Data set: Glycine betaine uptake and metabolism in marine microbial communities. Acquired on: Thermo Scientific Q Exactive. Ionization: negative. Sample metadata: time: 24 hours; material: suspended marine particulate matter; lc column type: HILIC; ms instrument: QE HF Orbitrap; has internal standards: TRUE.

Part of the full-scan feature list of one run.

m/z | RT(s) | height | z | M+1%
325.1845 | 80 | 1.1e5 | - | -
161.6632 | 80 | 8.5e4 | - | -
60.8696 | 81 | 6.8e5 | - | -
137.9397 | 82 | 2.0e5 | - | -
195.9054 | 82 | 1.1e5 | - | -
128.0344 | 82 | 9.4e4 | - | -
88.0029 | 83 | 9.3e4 | - | -
96.9687 | 83 | 8.8e4 | - | -
60.9674 | 84 | 3.6e5 | - | -
63.9995 | 84 | 1.6e5 | - | -
136.8909 | 84 | 1.2e5 | - | -
61.0105 | 85 | 2.1e5 | - | -
118.9259 | 85 | 1.8e5 | - | -
61.0272 | 86 | 3.0e5 | - | -
84.0080 | 86 | 2.6e5 | - | -
129.0912 | 86 | 1.3e5 | - | -
311.1694 | 86 | 1.3e5 | - | -
123.9011 | 86 | 1.2e5 | - | -
100.0030 | 86 | 8.6e4 | - | -
120.0557 | 87 | 5.5e5 | - | -
81.0447 | 87 | 4.8e5 | - | -
82.0287 | 87 | 4.6e5 | - | -
111.0554 | 87 | 4.5e5 | - | -
163.0619 | 87 | 4.4e5 | - | -
150.0665 | 87 | 3.8e5 | - | -
122.0350 | 87 | 3.8e5 | - | -
148.0508 | 87 | 3.8e5 | - | -
123.0554 | 87 | 3.6e5 | - | -
99.0189 | 87 | 3.4e5 | - | -
107.0240 | 87 | 3.3e5 | - | -
110.0349 | 87 | 3.1e5 | - | -
95.0240 | 87 | 2.8e5 | - | -
108.0557 | 87 | 2.5e5 | - | -
97.0397 | 87 | 1.9e5 | - | -
180.9574 | 88 | 1.0e5 | - | -
141.0007 | 88 | 1.0e5 | - | -
60.9738 | 89 | 1.9e5 | - | -
147.0669 | 92 | 6.3e5 | - | -
118.0401 | 92 | 6.2e5 | - | -
159.0668 | 92 | 6.2e5 | - | -
134.0351 | 92 | 4.6e5 | - | -
60.9567 | 92 | 3.1e5 | - | -
92.0495 | 92 | 1.9e5 | - | -
115.0391 | 92 | 1.2e5 | - | -
134.8938 | 93 | 2.0e5 | - | -
228.0585 | 93 | 1.9e5 | - | -
146.9651 | 93 | 1.3e5 | - | -
244.8748 | 93 | 8.7e4 | - | -
227.2016 | 94 | 1.3e5 | - | -
87.0189 | 94 | 1.3e5 | - | -
256.2367 | 95 | 3.1e5 | - | -
213.0738 | 95 | 1.8e5 | - | -
60.8696 | 98 | 6.8e5 | - | -
119.0605 | 98 | 1.2e5 | - | -
122.0349 | 99 | 3.3e5 | - | -
157.0117 | 100 | 1.3e5 | - | -
105.0448 | 101 | 6.5e5 | - | -
136.0507 | 101 | 5.6e5 | - | -
148.0508 | 101 | 5.1e5 | - | -
107.0240 | 101 | 3.6e5 | - | -
150.0666 | 101 | 3.5e5 | - | -
177.0776 | 101 | 3.1e5 | - | -
172.0624 | 101 | 2.9e5 | - | -
198.0782 | 101 | 2.6e5 | - | -
146.0715 | 101 | 2.6e5 | - | -
134.0715 | 101 | 2.4e5 | - | -
135.0667 | 101 | 2.4e5 | - | -
225.0894 | 101 | 2.0e5 | - | -
162.0779 | 101 | 1.9e5 | - | -
189.0777 | 101 | 1.8e5 | - | -
88.0029 | 101 | 1.2e5 | - | -
178.9025 | 102 | 1.2e5 | - | -
297.1535 | 103 | 1.4e5 | - | -
141.0005 | 103 | 1.0e5 | - | -
311.1692 | 104 | 2.7e5 | - | -
265.1482 | 104 | 2.1e5 | - | -
228.0533 | 104 | 2.1e5 | - | -
144.9640 | 104 | 1.9e5 | - | -
61.0099 | 104 | 1.9e5 | - | -
325.1848 | 104 | 1.1e5 | - | -
239.1402 | 105 | 1.6e5 | - | -
137.9397 | 105 | 1.5e5 | - | -
63.9995 | 105 | 1.4e5 | - | -
95.9791 | 105 | 1.1e5 | - | -
90.9703 | 109 | 9.0e4 | - | -
118.9916 | 111 | 1.9e5 | - | -
281.2490 | 111 | 1.2e5 | - | -
162.9818 | 112 | 6.0e5 | - | -
163.0618 | 113 | 5.9e5 | - | -
147.0669 | 113 | 5.0e5 | - | -
90.0087 | 113 | 4.0e5 | - | -
122.0350 | 113 | 2.8e5 | - | -
93.0083 | 113 | 1.9e5 | - | -
122.9666 | 113 | 1.4e5 | - | -
60.9736 | 114 | 2.2e5 | - | -
129.0912 | 114 | 1.7e5 | - | -
115.0027 | 114 | 7.5e4 | - | -
199.1700 | 115 | 2.6e5 | - | -
61.0052 | 115 | 2.1e5 | - | -
123.9011 | 115 | 1.6e5 | - | -
173.0826 | 116 | 3.5e5 | - | -
227.2017 | 116 | 1.7e5 | - | -
107.0241 | 116 | 1.7e5 | - | -
115.0391 | 116 | 1.3e5 | - | -
187.1336 | 117 | 1.7e5 | - | -
137.9397 | 117 | 1.6e5 | - | -
105.0447 | 118 | 6.4e5 | - | -
131.0354 | 118 | 6.3e5 | - | -
118.0401 | 118 | 5.5e5 | - | -
186.0782 | 118 | 5.4e5 | - | -
107.0434 | 118 | 5.0e5 | - | -
108.0557 | 118 | 1.3e5 | - | -
60.9568 | 119 | 3.4e5 | - | -
228.0490 | 120 | 2.1e5 | - | -
185.1543 | 120 | 1.6e5 | - | -
253.1449 | 120 | 1.4e5 | - | -
60.8696 | 121 | 5.5e5 | - | -
173.1177 | 121 | 4.3e5 | - | -
122.9665 | 122 | 1.1e5 | - | -
92.0495 | 124 | 1.7e5 | - | -
96.0080 | 125 | 1.6e5 | - | -
87.0077 | 125 | 1.5e5 | - | -
80.9157 | 125 | 9.0e4 | - | -
65.0134 | 126 | 5.8e5 | - | -
92.0243 | 126 | 5.1e5 | - | -
157.0513 | 126 | 2.3e5 | - | -
186.0782 | 126 | 1.9e5 | - | -
97.0397 | 126 | 1.5e5 | - | -
68.0131 | 127 | 3.9e5 | - | -
136.0507 | 127 | 3.5e5 | - | -
148.0508 | 127 | 2.5e5 | - | -
159.1020 | 127 | 2.3e5 | - | -
124.0507 | 127 | 2.2e5 | - | -
138.0664 | 127 | 2.0e5 | - | -
61.0053 | 127 | 2.0e5 | - | -
162.0667 | 127 | 1.8e5 | - | -
128.0343 | 127 | 1.1e5 | - | -
146.0716 | 127 | 1.1e5 | - | -
102.0550 | 128 | 1.3e5 | - | -
82.0287 | 129 | 4.5e5 | - | -
111.0553 | 129 | 3.7e5 | - | -
112.9846 | 129 | 3.3e5 | - | -
99.0189 | 129 | 3.0e5 | - | -
133.0511 | 129 | 2.8e5 | - | -
159.0669 | 129 | 2.7e5 | - | -
131.0354 | 129 | 2.4e5 | - | -
147.0668 | 129 | 2.3e5 | - | -
171.0670 | 129 | 2.0e5 | - | -
96.0556 | 129 | 2.0e5 | - | -
107.0241 | 129 | 1.3e5 | - | -
207.0119 | 131 | 2.9e5 | - | -
60.9760 | 132 | 1.6e5 | - | -
123.9011 | 134 | 1.5e5 | - | -
90.9703 | 135 | 1.4e5 | - | -
61.0269 | 136 | 2.9e5 | - | -
74.9927 | 136 | 1.9e5 | - | -
115.0390 | 136 | 1.2e5 | - | -
199.0068 | 137 | 2.7e5 | - | -
239.1404 | 138 | 1.6e5 | - | -
87.0189 | 138 | 1.0e5 | - | -
145.0861 | 140 | 1.8e5 | - | -
180.0331 | 141 | 3.5e5 | - | -
118.9259 | 141 | 1.2e5 | - | -
133.0511 | 142 | 3.7e5 | - | -
228.0445 | 142 | 1.8e5 | - | -
171.0116 | 143 | 1.6e5 | - | -
227.2015 | 143 | 1.3e5 | - | -
129.0548 | 144 | 1.6e5 | - | -
61.0273 | 145 | 3.5e5 | - | -
193.0503 | 145 | 2.5e5 | - | -
60.9576 | 145 | 2.4e5 | - | -
82.0399 | 146 | 6.8e5 | - | -
65.0134 | 146 | 6.5e5 | - | -
82.0287 | 146 | 6.1e5 | - | -
60.9664 | 146 | 4.9e5 | - | -
93.0335 | 146 | 4.5e5 | - | -
68.0131 | 146 | 4.1e5 | - | -
111.0553 | 146 | 3.8e5 | - | -
124.0507 | 146 | 3.0e5 | - | -
61.9982 | 146 | 2.3e5 | - | -
95.0240 | 146 | 2.0e5 | - | -
60.9794 | 146 | 2.0e5 | - | -
96.0557 | 146 | 1.5e5 | - | -
91.0291 | 147 | 6.9e5 | - | -
139.0062 | 147 | 3.9e5 | - | -
149.0600 | 147 | 3.5e5 | - | -
61.0035 | 147 | 3.5e5 | - | -
123.0554 | 147 | 3.4e5 | - | -
383.0965 | 147 | 3.0e5 | - | -
134.0351 | 147 | 2.7e5 | - | -
325.1858 | 147 | 2.0e5 | - | -
107.0240 | 147 | 1.7e5 | - | -
148.0697 | 147 | 1.1e5 | - | -
114.0186 | 148 | 2.7e5 | - | -
61.0174 | 149 | 6.5e5 | - | -
171.1021 | 149 | 3.1e5 | - | -
95.9791 | 149 | 1.4e5 | - | -
60.8695 | 150 | 6.3e5 | - | -
154.0867 | 150 | 2.2e5 | - | -
281.1612 | 150 | 1.4e5 | - | -
